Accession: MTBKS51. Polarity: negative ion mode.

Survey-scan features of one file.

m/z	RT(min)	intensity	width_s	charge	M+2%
133.010	1.38	1.1e1	4	-	-
124.016	1.40	6.1e0	5	-	-
346.027	1.42	4.0e1	6	-	-
457.958	1.42	3.2e1	5	-	-
839.953	1.42	1.2e1	3	-	-
621.021	1.42	9.1e0	4	-	-
111.011	1.42	8.1e0	4	-	-
802.976	1.43	2.7e1	3	-	-
788.020	1.43	9.5e0	5	-	-
129.991	1.43	5.1e0	4	-	-
354.062	1.44	3.8e1	4	-	-
442.003	1.44	3.4e1	5	-	-
706.025	1.44	2.7e1	5	-	-
183.015	1.44	2.0e1	5	-	-
133.016	1.44	8.1e0	4	-	-
689.062	1.45	4.9e1	7	-	-
345.037	1.45	4.1e1	8	-	-
652.103	1.45	3.5e1	7	-	-
720.995	1.45	3.0e1	4	-	-
675.067	1.45	1.9e1	4	-	-
698.060	1.45	1.8e1	4	-	-
913.257	1.45	1.7e1	8	-	-
654.121	1.45	1.3e1	4	-	-
127.048	1.45	1.1e1	3	-	-
342.117	1.45	1.0e1	4	-	-
787.022	1.45	2.1e1	4	-	-
242.080	1.45	1.8e1	5	-	-
691.059	1.45	1.4e1	6	-	-
141.061	1.45	9.1e0	5	-	-
480.973	1.45	4.1e0	3	-	-
135.056	1.46	2.3e1	4	-	-
788.996	1.46	1.4e1	4	-	-
433.960	1.46	1.3e1	5	-	-
327.009	1.46	9.1e0	3	-	-
162.890	1.46	5.1e0	7	-	-
404.042	1.47	4.8e1	6	-	-
328.062	1.47	3.8e1	5	-	-
707.036	1.47	3.1e1	5	-	-
1012.102	1.47	1.8e1	5	-	-
969.177	1.48	4.2e1	5	-	-
970.166	1.48	1.8e1	4	-	-
166.098	1.48	1.3e1	7	-	-
764.036	1.49	3.7e1	6	-	-
341.115	1.49	2.6e1	4	-	-
801.025	1.49	1.6e1	4	-	-
651.990	1.49	1.2e1	4	-	-
997.149	1.49	1.0e1	3	-	-
1082.035	1.50	9.8e0	4	-	-
458.958	1.51	2.6e1	4	-	-
841.118	1.51	1.3e1	5	-	-
753.017	1.51	7.0e0	6	-	-
493.951	1.51	4.3e1	7	-	-
1080.053	1.51	3.3e1	3	-	-
1056.155	1.51	2.2e1	6	-	-
817.981	1.51	2.2e1	5	-	-
1077.055	1.52	5.8e1	5	-	-
1438.095	1.52	2.0e1	4	-	-
901.074	1.52	1.8e1	5	-	-
839.113	1.53	5.9e1	6	-	-
388.037	1.53	4.8e1	11	-	-
1383.157	1.53	2.5e1	3	-	-
101.024	1.53	1.0e1	4	-	-
1436.063	1.54	2.8e1	5	-	-
111.007	1.54	2.4e1	8	-	-
168.885	1.54	1.6e1	4	-	-
807.906	1.54	1.5e1	4	-	-
566.062	1.54	8.1e0	4	-	-
602.962	1.55	3.6e1	6	-	-
891.179	1.55	3.4e1	10	-	-
1059.086	1.55	2.4e1	3	-	-
152.897	1.55	2.4e1	7	-	-
1142.018	1.55	2.0e1	3	-	-
988.235	1.55	1.4e1	4	-	-
1063.012	1.55	1.1e1	3	-	-
607.903	1.56	4.6e1	3	-	-
662.087	1.56	2.3e1	9	-	-
179.877	1.56	1.5e1	5	-	-
1144.027	1.56	1.1e1	4	-	-
508.903	1.56	4.9e1	14	-	-
278.064	1.56	3.1e1	3	-	-
765.968	1.56	2.7e1	10	-	-
452.944	1.56	2.1e1	6	-	-
620.018	1.56	1.7e1	7	-	-
1171.981	1.56	1.5e1	4	-	-
598.952	1.56	9.4e0	3	-	-
523.006	1.57	4.8e1	7	-	-
541.050	1.57	3.3e1	4	1	-
1101.083	1.57	3.0e1	5	-	-
900.090	1.57	2.4e1	3	-	-
477.972	1.57	1.6e1	5	-	-
226.876	1.57	1.6e1	4	-	-
357.484	1.58	3.6e1	5	-	-
639.108	1.58	2.0e1	7	-	-
1511.031	1.58	1.4e1	9	-	-
1102.063	1.59	2.9e1	4	-	-
483.902	1.59	1.3e1	4	-	-
834.968	1.60	4.3e1	5	-	-
1141.018	1.60	1.7e1	5	-	-
1227.949	1.60	1.6e1	4	-	-
760.008	1.61	2.5e1	2	-	-
